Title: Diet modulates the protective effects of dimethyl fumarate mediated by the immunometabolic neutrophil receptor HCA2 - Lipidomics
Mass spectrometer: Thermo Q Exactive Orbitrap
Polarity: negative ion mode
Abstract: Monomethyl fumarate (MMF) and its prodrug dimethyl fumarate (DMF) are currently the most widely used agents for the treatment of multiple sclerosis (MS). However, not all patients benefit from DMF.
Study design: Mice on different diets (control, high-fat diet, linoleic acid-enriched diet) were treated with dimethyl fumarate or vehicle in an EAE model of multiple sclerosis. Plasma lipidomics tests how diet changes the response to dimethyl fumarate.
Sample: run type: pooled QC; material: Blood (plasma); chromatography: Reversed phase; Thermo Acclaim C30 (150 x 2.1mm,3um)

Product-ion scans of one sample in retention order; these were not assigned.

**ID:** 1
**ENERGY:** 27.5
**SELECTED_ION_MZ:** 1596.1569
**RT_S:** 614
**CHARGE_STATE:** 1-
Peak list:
  (217.9895,139)
  (233.1324,142)
  (255.2345,271)
  (264.7726,159)
  (303.2324,1000)
  (305.2497,791)
  (305.8892,165)
  (368.0771,167)
  (410.7275,168)
  (428.1145,146)
  (465.6695,187)
  (491.5715,155)
  (625.8688,226)
  (752.5611,426)
  (755.5941,193)
  (768.5558,363)
  (777.2477,208)
  (1311.6001,204)

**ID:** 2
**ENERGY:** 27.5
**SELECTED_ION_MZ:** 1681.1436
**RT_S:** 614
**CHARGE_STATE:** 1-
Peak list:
  (118.4499,505)
  (130.4787,643)
  (133.1791,632)
  (137.8870,528)
  (178.8828,631)
  (207.8506,701)
  (263.6414,756)
  (298.1687,765)
  (386.3643,1000)
  (427.0500,858)

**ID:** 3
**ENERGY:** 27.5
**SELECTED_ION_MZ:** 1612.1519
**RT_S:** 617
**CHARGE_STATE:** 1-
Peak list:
  (133.6685,33)
  (255.2329,433)
  (275.8550,39)
  (277.2171,78)
  (302.1633,43)
  (305.2127,50)
  (305.2487,1000)
  (410.3013,42)
  (480.3118,106)
  (768.5555,330)
  (822.1604,54)
  (848.6364,50)
  (890.4531,54)
  (1059.9805,52)
  (1609.5549,63)

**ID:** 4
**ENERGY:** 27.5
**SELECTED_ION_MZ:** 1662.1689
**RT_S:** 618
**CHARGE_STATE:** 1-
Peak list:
  (132.3822,76)
  (139.3417,82)
  (164.6066,99)
  (190.4162,87)
  (255.2333,339)
  (283.2403,185)
  (283.2654,329)
  (305.2483,1000)
  (327.2329,814)
  (336.3486,109)
  (356.4952,127)
  (508.3397,128)
  (768.5571,398)
  (818.5745,317)

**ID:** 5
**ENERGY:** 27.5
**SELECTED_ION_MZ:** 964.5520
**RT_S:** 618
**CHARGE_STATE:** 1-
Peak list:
  (91.9753,281)
  (111.0153,52)
  (112.9871,1000)
  (180.9743,72)
  (211.8000,65)
  (242.0401,66)
  (430.7844,72)
  (484.5529,69)
  (589.6819,70)

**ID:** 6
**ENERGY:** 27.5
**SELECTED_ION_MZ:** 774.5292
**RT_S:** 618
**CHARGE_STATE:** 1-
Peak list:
  (91.9739,260)
  (139.8902,34)
  (182.9826,37)
  (238.9257,32)
  (255.2334,392)
  (255.2583,44)
  (281.2487,1000)
  (310.9621,36)
  (331.2657,62)
  (641.1502,37)
  (774.5348,61)

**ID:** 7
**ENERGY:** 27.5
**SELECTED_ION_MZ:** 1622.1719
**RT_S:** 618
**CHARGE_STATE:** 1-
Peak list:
  (113.5491,157)
  (163.8342,204)
  (175.4224,189)
  (223.8203,222)
  (255.2337,273)
  (262.1910,263)
  (283.0764,253)
  (298.9083,229)
  (303.2332,802)
  (305.2498,1000)
  (310.0855,305)
  (329.9569,259)
  (365.5786,235)
  (434.0397,254)
  (778.5770,401)
  (932.8583,336)
  (1486.2313,387)

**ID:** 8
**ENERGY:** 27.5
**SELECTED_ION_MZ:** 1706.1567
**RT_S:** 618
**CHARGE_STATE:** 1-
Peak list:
  (185.3750,581)
  (342.3896,795)
  (530.2862,771)
  (913.1078,1000)

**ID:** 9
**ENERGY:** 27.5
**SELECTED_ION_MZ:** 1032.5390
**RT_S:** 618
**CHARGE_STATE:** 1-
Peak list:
  (91.9708,268)
  (91.9770,1000)
  (102.9243,138)
  (112.9874,835)
  (570.2713,157)
  (595.5139,143)
  (937.9084,154)

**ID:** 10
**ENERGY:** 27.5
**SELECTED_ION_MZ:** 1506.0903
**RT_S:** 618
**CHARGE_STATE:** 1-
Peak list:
  (119.0764,265)
  (221.0056,254)
  (294.6507,306)
  (303.2332,1000)
  (353.5528,305)
  (382.5682,283)
  (432.7163,309)
  (631.3772,298)
  (1288.6804,321)

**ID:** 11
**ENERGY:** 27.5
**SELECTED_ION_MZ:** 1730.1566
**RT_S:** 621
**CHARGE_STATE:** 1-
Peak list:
  (125.3947,400)
  (145.6663,394)
  (148.1932,371)
  (206.5175,484)
  (327.2322,591)
  (380.4992,548)
  (396.9830,602)
  (479.4559,584)
  (722.6955,655)
  (779.6260,1000)
  (907.2932,663)
  (1185.1984,744)
  (1364.2983,899)
  (1480.8829,849)

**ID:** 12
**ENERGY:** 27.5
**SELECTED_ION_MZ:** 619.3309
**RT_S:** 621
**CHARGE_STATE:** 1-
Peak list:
  (91.9731,1000)
  (273.1042,279)
  (283.6882,321)
  (313.7474,449)
  (351.2552,295)
  (531.3472,616)

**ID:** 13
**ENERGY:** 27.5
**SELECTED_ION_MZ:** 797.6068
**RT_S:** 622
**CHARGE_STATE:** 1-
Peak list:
  (91.9728,126)
  (91.9784,142)
  (160.8111,61)
  (197.0046,87)
  (241.2170,391)
  (288.2925,1000)
  (509.8191,87)
  (587.5184,73)
  (635.1970,76)
  (781.0865,76)

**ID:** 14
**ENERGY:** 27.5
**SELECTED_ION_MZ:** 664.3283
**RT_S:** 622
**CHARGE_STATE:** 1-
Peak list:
  (52.9718,291)
  (61.9111,273)
  (67.0725,318)
  (80.0765,340)
  (91.9717,640)
  (91.9779,1000)
  (93.8811,374)
  (94.8952,342)
  (103.8770,342)
  (469.7770,478)
  (603.8959,403)
  (638.7255,481)

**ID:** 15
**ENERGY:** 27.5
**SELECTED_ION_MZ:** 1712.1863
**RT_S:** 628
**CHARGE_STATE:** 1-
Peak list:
  (212.3934,69)
  (229.1972,89)
  (247.5535,82)
  (275.9253,81)
  (283.2412,333)
  (283.2687,671)
  (284.2700,92)
  (295.5455,91)
  (327.2328,1000)
  (328.2371,235)
  (508.3419,276)
  (818.5704,352)
  (819.5680,199)

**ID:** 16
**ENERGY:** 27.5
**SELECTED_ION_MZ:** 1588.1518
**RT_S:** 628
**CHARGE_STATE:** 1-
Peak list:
  (120.3265,122)
  (162.2227,112)
  (166.3745,115)
  (224.8890,150)
  (247.8073,160)
  (255.2340,1000)
  (281.2484,640)
  (303.2341,212)
  (305.2485,892)
  (305.5807,155)
  (480.3156,224)
  (537.4622,202)
  (539.1171,194)
  (718.5388,286)
  (744.5605,394)
  (794.5735,377)
  (1294.2351,228)
  (1338.7563,239)

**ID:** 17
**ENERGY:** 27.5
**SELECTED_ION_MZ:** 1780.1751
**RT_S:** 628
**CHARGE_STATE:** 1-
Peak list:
  (131.3593,467)
  (192.2816,556)
  (201.1579,723)
  (202.8414,602)
  (280.2887,686)
  (305.6503,784)
  (323.0123,766)
  (1228.2904,1000)

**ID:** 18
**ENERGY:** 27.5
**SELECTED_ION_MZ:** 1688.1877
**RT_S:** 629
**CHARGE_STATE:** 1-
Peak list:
  (189.1081,448)
  (216.8816,439)
  (266.9625,553)
  (283.2667,515)
  (305.2488,1000)
  (327.2330,866)
  (477.8358,604)
  (526.1901,527)
  (887.5573,698)

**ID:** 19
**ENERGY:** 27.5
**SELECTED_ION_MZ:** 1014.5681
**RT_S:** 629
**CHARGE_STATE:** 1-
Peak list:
  (91.9734,539)
  (112.9875,1000)
  (160.0573,125)
  (216.8629,156)
  (322.3913,137)
  (658.9567,147)

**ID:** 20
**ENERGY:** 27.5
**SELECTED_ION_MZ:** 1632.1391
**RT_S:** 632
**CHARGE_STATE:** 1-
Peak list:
  (112.9871,1000)
  (128.9681,55)
  (129.6514,55)
  (143.8765,67)
  (154.6940,60)
  (155.7890,70)
  (232.0775,93)
  (242.6193,92)
  (255.2343,178)
  (281.2483,635)
  (313.1713,108)
  (425.6884,96)
  (543.9107,105)
  (744.5557,266)

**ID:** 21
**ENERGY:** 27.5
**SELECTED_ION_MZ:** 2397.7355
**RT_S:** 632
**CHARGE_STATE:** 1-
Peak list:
  (182.9085,82)
  (200.0329,83)
  (215.1101,94)
  (255.2328,353)
  (281.2489,1000)
  (282.0509,86)
  (283.2664,133)
  (327.2325,353)
  (370.5623,106)
  (404.8605,96)
  (458.9219,93)
  (480.3075,139)
  (512.6618,99)
  (546.8466,109)
  (744.5608,562)
  (818.5729,455)
  (834.3491,106)
  (2228.6687,129)

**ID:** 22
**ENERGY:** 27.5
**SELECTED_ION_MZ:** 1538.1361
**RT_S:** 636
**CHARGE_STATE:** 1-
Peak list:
  (126.5076,37)
  (127.0357,34)
  (178.9755,34)
  (186.6788,37)
  (227.2011,66)
  (255.2332,1000)
  (281.2487,708)
  (283.2647,59)
  (454.6085,34)
  (472.0331,44)
  (480.3092,55)
  (718.5330,245)
  (744.5582,201)
  (1118.7227,42)
  (1413.6608,64)

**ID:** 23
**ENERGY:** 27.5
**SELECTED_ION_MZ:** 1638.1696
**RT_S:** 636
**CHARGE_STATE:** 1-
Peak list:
  (154.0548,70)
  (176.8123,67)
  (213.2621,75)
  (255.2338,276)
  (256.2375,90)
  (278.3563,84)
  (281.2491,1000)
  (282.2514,267)
  (283.2642,320)
  (327.2332,374)
  (355.3168,81)
  (488.3896,97)
  (497.8883,104)
  (509.3492,104)
  (744.5551,240)
  (745.5632,249)
  (818.5712,190)
  (819.5814,193)

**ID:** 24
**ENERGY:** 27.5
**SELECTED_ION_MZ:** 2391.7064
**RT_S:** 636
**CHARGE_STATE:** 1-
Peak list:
  (165.1124,94)
  (199.0457,104)
  (205.4054,112)
  (216.4703,103)
  (219.3642,136)
  (255.2333,380)
  (281.2493,1000)
  (317.8910,140)
  (744.5530,784)
  (1371.3123,186)
  (1562.7120,187)
  (1849.8792,207)

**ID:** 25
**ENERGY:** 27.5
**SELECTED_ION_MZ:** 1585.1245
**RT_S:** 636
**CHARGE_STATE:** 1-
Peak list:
  (111.2845,92)
  (169.6905,86)
  (283.2647,427)
  (303.2328,1000)
  (304.2350,197)
  (533.3954,130)
  (825.5545,229)
  (1086.9635,175)
  (1292.3098,166)
  (1323.0103,184)
  (1474.4187,161)

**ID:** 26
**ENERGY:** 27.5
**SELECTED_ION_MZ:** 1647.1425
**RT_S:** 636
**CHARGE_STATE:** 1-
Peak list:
  (127.0014,170)
  (136.9473,144)
  (156.8460,185)
  (162.0135,189)
  (170.1048,185)
  (283.2647,544)
  (305.2494,466)
  (682.0729,243)
  (887.5687,1000)
  (1244.6486,348)

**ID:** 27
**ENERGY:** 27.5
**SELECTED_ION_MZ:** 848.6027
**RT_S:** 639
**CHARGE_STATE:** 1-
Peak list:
  (89.0251,1000)
  (91.9725,99)
  (91.9788,60)
  (255.2348,74)
  (281.2494,171)
  (502.5113,20)

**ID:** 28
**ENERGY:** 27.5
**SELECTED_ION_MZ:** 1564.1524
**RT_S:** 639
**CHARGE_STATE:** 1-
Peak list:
  (255.2334,305)
  (281.2488,1000)
  (480.3097,61)
  (744.5562,382)

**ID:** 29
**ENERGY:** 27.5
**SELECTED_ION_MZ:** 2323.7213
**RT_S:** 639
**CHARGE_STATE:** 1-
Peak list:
  (255.2333,294)
  (256.2361,21)
  (281.2487,1000)
  (282.2521,71)
  (480.3115,64)
  (744.5561,443)
  (745.5605,93)

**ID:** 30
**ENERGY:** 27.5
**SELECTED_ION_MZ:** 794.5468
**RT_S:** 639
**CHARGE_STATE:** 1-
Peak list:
  (75.9309,30)
  (91.9772,91)
  (116.8417,30)
  (175.1656,34)
  (188.1641,35)
  (208.9806,32)
  (255.2329,464)
  (281.2486,1000)
  (283.2646,58)
  (303.2324,116)
  (305.2505,44)
  (480.3148,43)
  (704.9528,34)
  (744.5598,77)
